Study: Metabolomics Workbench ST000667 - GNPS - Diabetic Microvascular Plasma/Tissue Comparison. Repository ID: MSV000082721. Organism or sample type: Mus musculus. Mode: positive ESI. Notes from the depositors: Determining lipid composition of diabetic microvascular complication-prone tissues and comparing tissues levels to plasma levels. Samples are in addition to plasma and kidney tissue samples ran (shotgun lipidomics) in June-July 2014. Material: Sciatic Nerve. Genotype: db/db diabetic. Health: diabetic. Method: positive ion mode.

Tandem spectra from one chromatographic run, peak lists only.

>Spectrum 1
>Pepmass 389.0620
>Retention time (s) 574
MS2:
116.9686, 32
134.9786, 5
195.0363, 100
371.0538, 18
389.0664, 6

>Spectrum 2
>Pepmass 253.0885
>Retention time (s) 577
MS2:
59.0636, 40
116.9684, 77
134.9787, 6
195.0361, 100
253.0892, 12

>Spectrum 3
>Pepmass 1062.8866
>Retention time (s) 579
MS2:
600.5679, 7
602.5831, 8
618.5751, 6
620.5994, 6
1044.8760, 100
1062.8795, 98

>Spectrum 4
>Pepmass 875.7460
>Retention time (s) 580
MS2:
578.5175, 4
601.5123, 4
689.6402, 9
690.6401, 97
875.7349, 100

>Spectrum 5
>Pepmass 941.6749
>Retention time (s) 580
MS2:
116.9714, 8
195.0355, 100
601.5104, 14
603.5396, 14
617.5100, 16
622.4878, 9
628.5204, 6
642.5176, 17
755.5969, 8
811.6370, 13
825.6592, 17
924.7405, 11
924.7694, 7
941.6734, 75

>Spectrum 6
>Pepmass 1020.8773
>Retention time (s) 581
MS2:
264.2680, 6
558.5579, 5
576.5671, 13
1002.8616, 100
1020.8716, 54

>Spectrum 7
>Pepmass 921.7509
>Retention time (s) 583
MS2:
601.5170, 2
602.5193, 4
603.5290, 22
604.5318, 39
606.5549, 3
648.5269, 2
886.7853, 16
904.7866, 11
921.7449, 100

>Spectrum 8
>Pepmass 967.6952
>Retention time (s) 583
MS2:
116.9683, 6
195.0354, 100
621.5045, 4
648.5062, 5
950.7824, 4
967.6946, 86

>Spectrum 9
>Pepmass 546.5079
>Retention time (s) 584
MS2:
81.0714, 1
95.0884, 1
123.1163, 5
133.0989, 1
509.4689, 3
509.9690, 2
529.3670, 1
546.5087, 100

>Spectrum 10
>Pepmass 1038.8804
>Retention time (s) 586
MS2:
264.2683, 4
577.5167, 6
602.5842, 15
620.5931, 14
638.6033, 4
1020.8752, 100
1038.8766, 73

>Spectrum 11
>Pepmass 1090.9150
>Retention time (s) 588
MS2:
628.5992, 16
646.6112, 18
1072.9088, 100
1090.9110, 86

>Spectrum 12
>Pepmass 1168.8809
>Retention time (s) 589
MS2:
1086.8842, 100
1108.8657, 18
1168.8834, 62

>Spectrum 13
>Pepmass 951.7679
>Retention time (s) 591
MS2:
59.0626, 33
83.0929, 19
100.1141, 100
101.1180, 14
195.0363, 11
539.4965, 19
757.7727, 60
757.8010, 15
766.6161, 38
795.5861, 15
880.7435, 52
916.8436, 41
948.7327, 25

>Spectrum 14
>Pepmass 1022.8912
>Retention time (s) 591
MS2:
264.2681, 7
586.5878, 5
604.6005, 11
1004.8782, 100
1022.8849, 53

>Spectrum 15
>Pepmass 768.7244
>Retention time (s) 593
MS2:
467.4073, 19
468.4124, 44
469.4150, 33
493.4243, 31
494.4299, 89
495.4318, 100
496.4428, 34
497.4467, 35
522.4585, 36
523.4614, 37
550.4901, 30
551.4941, 46
578.5210, 42
579.5236, 86

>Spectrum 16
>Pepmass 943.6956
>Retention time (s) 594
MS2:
116.9681, 6
195.0368, 100
573.4979, 8
597.4732, 6
598.4883, 11
599.4974, 9
619.5183, 6
622.4970, 7
623.5063, 6
624.5047, 9
861.6672, 6
861.7232, 5
878.7441, 7
943.6968, 86

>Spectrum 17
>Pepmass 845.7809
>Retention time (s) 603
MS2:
546.4584, 27
547.4705, 50
548.4728, 75
549.4859, 36
550.4887, 59
571.4705, 38
572.4736, 69
573.4855, 63
574.4883, 100
575.5009, 17
576.5049, 34
599.5018, 20
600.5052, 48
828.7109, 63

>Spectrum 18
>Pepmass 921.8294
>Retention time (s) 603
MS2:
337.2734, 11
574.4894, 8
599.5012, 39
600.5046, 72
601.5168, 57
602.5208, 100
620.5292, 7
621.4824, 18
622.4880, 33
623.4999, 30
624.5040, 53
626.5217, 11
886.7339, 7
904.7431, 73

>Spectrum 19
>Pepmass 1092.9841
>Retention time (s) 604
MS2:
630.6165, 17
648.6268, 14
1074.9226, 100

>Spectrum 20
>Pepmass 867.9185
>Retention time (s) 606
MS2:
551.5062, 49
552.4827, 49
564.7913, 14
576.5033, 14
578.5374, 64
579.5280, 100
580.5037, 21
580.5292, 43
682.5703, 16
683.6769, 16
808.5890, 25

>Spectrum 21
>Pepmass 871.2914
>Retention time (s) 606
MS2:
261.2212, 6
571.4712, 25
573.4854, 100
574.4905, 5
575.5010, 77
597.4858, 65
599.5013, 53
601.5157, 8
835.7150, 7
853.7248, 41

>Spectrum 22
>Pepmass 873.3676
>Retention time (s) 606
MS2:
572.4739, 18
573.4833, 39
574.4898, 69
575.4954, 100
576.5040, 56
577.5090, 56
597.4871, 11
598.4904, 41
599.4954, 64
600.5035, 37
601.5092, 41
603.5231, 7
837.7230, 11
855.7322, 77

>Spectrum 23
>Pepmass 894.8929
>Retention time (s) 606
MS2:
311.2385, 8
549.4866, 100
575.5016, 16
621.4868, 30
623.5014, 26
877.7240, 19

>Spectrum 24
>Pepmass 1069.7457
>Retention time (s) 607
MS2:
641.6345, 4
668.6539, 7
669.6581, 6
875.7079, 100
1034.9237, 5
1069.7397, 16

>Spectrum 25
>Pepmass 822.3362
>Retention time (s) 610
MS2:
521.4539, 15
522.4569, 27
523.4688, 27
524.4726, 46
547.4691, 49
548.4723, 100
549.4829, 51
550.4874, 90
551.4904, 6
575.4998, 34
576.5034, 86
577.5090, 9
578.5192, 6
604.5344, 6

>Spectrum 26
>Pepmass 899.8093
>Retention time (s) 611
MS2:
576.5024, 20
577.5052, 27
578.5100, 18
598.4900, 14
599.4949, 44
600.4985, 67
601.5092, 59
602.5160, 80
603.5236, 24
604.5295, 28
605.5375, 11
625.5112, 9
626.5114, 11
882.7518, 100

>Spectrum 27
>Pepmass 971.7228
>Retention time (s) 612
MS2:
195.0354, 100
549.4864, 15
575.4976, 24
626.5190, 14
698.5103, 15
821.7327, 13
825.6801, 21
851.7048, 63
864.5614, 31
877.7170, 13
889.7119, 62
911.7155, 81
936.6946, 18
954.6671, 23

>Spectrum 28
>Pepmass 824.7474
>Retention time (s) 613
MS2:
524.4776, 4
525.4814, 6
526.4843, 8
527.4844, 6
548.4738, 4
549.4734, 13
550.4814, 14
551.4822, 17
552.4902, 7
553.4990, 7
577.4982, 4
578.5132, 12
579.5197, 7
824.7493, 100

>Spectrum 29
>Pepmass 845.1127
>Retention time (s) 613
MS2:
184.0737, 17
287.2320, 10
313.2704, 12
545.4492, 39
547.4659, 51
549.4783, 30
551.4971, 26
571.4719, 69
573.4874, 73
575.5004, 45
577.5137, 100
579.5306, 28
659.6086, 12
827.7060, 14

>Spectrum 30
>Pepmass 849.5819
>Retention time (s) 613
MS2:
548.4742, 21
549.4796, 45
550.4871, 62
551.4931, 73
552.4954, 28
573.4830, 12
574.4888, 58
575.4922, 97
576.5012, 98
577.5076, 100
578.5112, 44
602.5206, 12
603.5235, 20
832.7346, 12

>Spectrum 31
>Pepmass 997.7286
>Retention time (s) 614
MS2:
116.9681, 6
195.0353, 100
601.5114, 17
602.5195, 6
603.5438, 7
623.5059, 7
625.5200, 7
652.5424, 8
877.7381, 11
920.6158, 6
937.7297, 11
953.7310, 4
980.6777, 18
997.7253, 48

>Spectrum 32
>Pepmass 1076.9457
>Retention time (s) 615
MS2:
195.0360, 10
264.2682, 7
614.6202, 6
630.6120, 6
632.6290, 25
792.6655, 4
1058.9243, 100
1076.9335, 91

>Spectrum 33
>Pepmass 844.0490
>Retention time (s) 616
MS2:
184.0703, 100
545.4611, 19
573.4781, 26
573.4916, 32
575.5145, 13
577.5274, 13
659.5942, 28
662.6232, 14
808.6621, 46
825.7375, 69
826.6696, 46

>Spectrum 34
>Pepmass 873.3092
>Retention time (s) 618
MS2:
573.4875, 49
574.4919, 6
575.5021, 100
576.5070, 14
577.5182, 30
599.5024, 80
600.5089, 11
601.5182, 31
837.7315, 4
855.7430, 28
856.7458, 6

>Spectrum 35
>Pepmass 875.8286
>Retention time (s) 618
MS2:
574.4896, 23
575.4952, 59
576.5038, 84
577.5098, 100
578.5158, 90
579.5239, 25
580.5256, 19
600.5060, 37
601.5099, 79
602.5151, 82
603.5235, 24
604.5276, 21
840.7430, 10
858.7529, 74

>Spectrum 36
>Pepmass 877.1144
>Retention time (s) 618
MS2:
574.4899, 15
575.4954, 31
576.4996, 62
577.5065, 95
578.5101, 100
579.5195, 70
580.5288, 19
600.5068, 16
601.5095, 40
602.5131, 74
603.5149, 72
604.5310, 17
605.5316, 14
859.7548, 82

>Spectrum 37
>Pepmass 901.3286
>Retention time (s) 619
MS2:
599.5024, 20
600.5070, 65
601.5117, 99
602.5214, 91
603.5254, 100
604.5363, 15
605.5399, 13
865.7557, 6
883.7640, 52

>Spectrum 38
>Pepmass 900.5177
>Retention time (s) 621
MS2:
575.4999, 5
576.5100, 7
577.5145, 5
598.4901, 7
599.5010, 43
600.5042, 95
601.5128, 77
602.5207, 100
603.5250, 48
604.5336, 35
605.5388, 11
626.5182, 8
882.7599, 39
883.7617, 31

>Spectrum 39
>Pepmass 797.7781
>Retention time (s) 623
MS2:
523.4703, 53
524.4742, 100
551.5008, 23
552.5053, 56

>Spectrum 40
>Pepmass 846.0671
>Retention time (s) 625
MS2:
184.0700, 100
185.0818, 25
660.5946, 12
827.8036, 13

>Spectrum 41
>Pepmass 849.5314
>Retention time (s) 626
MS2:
549.4865, 27
550.4894, 18
551.5018, 37
552.5045, 26
575.5015, 100
576.5048, 72
577.5164, 26
578.5204, 19
603.5325, 4

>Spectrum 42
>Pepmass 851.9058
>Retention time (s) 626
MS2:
549.4829, 5
550.4891, 14
551.4947, 27
552.5021, 36
553.5089, 34
554.5111, 25
575.5018, 12
576.5061, 50
577.5086, 100
578.5125, 92
579.5233, 23
580.5267, 20
834.7501, 4

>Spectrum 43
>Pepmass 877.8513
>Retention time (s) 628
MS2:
575.4996, 15
576.5043, 52
577.5089, 94
578.5148, 100
579.5231, 68
580.5266, 51
601.5155, 8
602.5198, 43
603.5245, 83
604.5276, 76
605.5399, 13
606.5419, 11
860.7648, 23

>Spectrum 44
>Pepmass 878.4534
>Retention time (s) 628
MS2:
575.4989, 11
576.5042, 42
577.5081, 86
578.5112, 100
579.5222, 68
580.5232, 53
581.5305, 4
601.5154, 6
602.5192, 38
603.5199, 90
604.5253, 74
605.5414, 15
606.5406, 12
860.7636, 18

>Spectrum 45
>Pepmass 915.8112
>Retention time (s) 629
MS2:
59.0637, 22
610.8685, 8
611.8764, 8
612.8821, 5
613.8909, 2
879.7297, 1
912.8609, 1
915.8054, 100

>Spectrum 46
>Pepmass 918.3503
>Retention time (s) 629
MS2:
612.8842, 12
613.8896, 100
614.8939, 12
918.3474, 91

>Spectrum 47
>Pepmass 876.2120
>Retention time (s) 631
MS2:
573.4847, 5
574.4885, 9
575.5015, 51
576.5048, 95
577.5167, 45
578.5197, 78
601.5173, 44
602.5206, 100
603.5306, 9
604.5354, 16
858.7596, 17

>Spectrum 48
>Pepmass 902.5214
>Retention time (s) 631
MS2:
599.5005, 6
600.5045, 13
601.5156, 54
602.5184, 100
603.5276, 50
604.5342, 67
605.5398, 16
884.7717, 18
885.7765, 7

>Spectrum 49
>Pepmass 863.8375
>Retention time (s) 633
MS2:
563.5006, 51
564.5040, 88
565.5159, 27
566.5195, 47
575.4999, 34
576.5045, 67
577.5166, 31
578.5192, 59
589.5162, 54
590.5193, 100
591.5305, 10
592.5341, 21
603.5311, 15
604.5352, 34

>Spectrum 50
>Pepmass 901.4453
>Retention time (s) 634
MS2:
577.5154, 13
599.5001, 20
601.5161, 100
602.5202, 17
603.5315, 67
604.5355, 12
605.5463, 8
627.5320, 8
883.7686, 16
884.7712, 5

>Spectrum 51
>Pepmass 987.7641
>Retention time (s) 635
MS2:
339.2862, 6
577.5016, 6
599.5007, 8
601.5133, 20
603.5304, 28
627.5270, 44
629.5397, 27
653.5605, 13
825.7674, 8
829.7151, 17
829.7440, 13
881.7465, 8
905.7578, 100
987.7642, 19

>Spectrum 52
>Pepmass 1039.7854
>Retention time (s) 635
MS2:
116.9682, 7
195.0361, 100
604.5502, 4
845.6969, 6
851.7924, 12
855.7372, 26
881.7551, 72

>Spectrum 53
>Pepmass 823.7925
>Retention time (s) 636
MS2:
523.4753, 2
524.4763, 3
549.4723, 1
549.4905, 4
550.4898, 9
551.5027, 23
552.4952, 1
552.5101, 1
577.5107, 4
578.5247, 5
579.5375, 1
750.7188, 6
823.7935, 100

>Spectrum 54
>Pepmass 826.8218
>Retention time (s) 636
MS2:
551.5020, 29
552.5055, 93
553.5090, 100

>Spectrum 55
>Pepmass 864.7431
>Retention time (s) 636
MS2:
239.2383, 12
313.2736, 10
549.4820, 25
551.4986, 68
567.5284, 12
576.5068, 10
577.5135, 100
578.5234, 15
579.0874, 10
579.5280, 21
590.5120, 11
591.5189, 18
593.5446, 10
605.5542, 13

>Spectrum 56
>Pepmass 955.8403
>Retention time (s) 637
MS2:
59.0618, 4
549.4806, 2
551.5107, 5
577.5233, 15
578.5307, 3
606.5338, 4
632.5684, 2
653.5305, 3
653.5544, 3
655.5583, 3
656.5471, 3
938.8092, 8
938.8350, 4
955.8367, 100

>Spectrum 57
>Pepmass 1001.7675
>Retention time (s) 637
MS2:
116.9705, 6
195.0372, 84
851.8224, 5
856.7064, 5
881.7422, 15
941.7432, 15
984.7059, 18
1001.7794, 100

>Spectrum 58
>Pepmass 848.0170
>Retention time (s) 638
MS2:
547.4620, 15
548.4658, 16
549.4907, 27
550.4775, 18
573.4890, 8
574.4849, 76
575.5015, 39
575.5194, 14
576.5051, 54
576.5333, 5
577.5356, 5
662.6176, 100
789.6254, 5
830.6927, 9

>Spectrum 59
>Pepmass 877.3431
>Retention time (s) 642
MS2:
575.5010, 33
577.5151, 100
578.5206, 9
579.5309, 23
603.5311, 85
604.5373, 7
605.5468, 6

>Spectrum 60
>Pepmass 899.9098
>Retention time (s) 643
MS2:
577.5169, 31
589.5229, 18
591.5340, 100
593.5486, 10
599.4937, 25
600.5042, 48
601.5099, 41
602.5168, 62
603.5324, 87
605.5451, 11
617.5482, 41
619.5649, 8
882.7435, 13
882.7857, 21
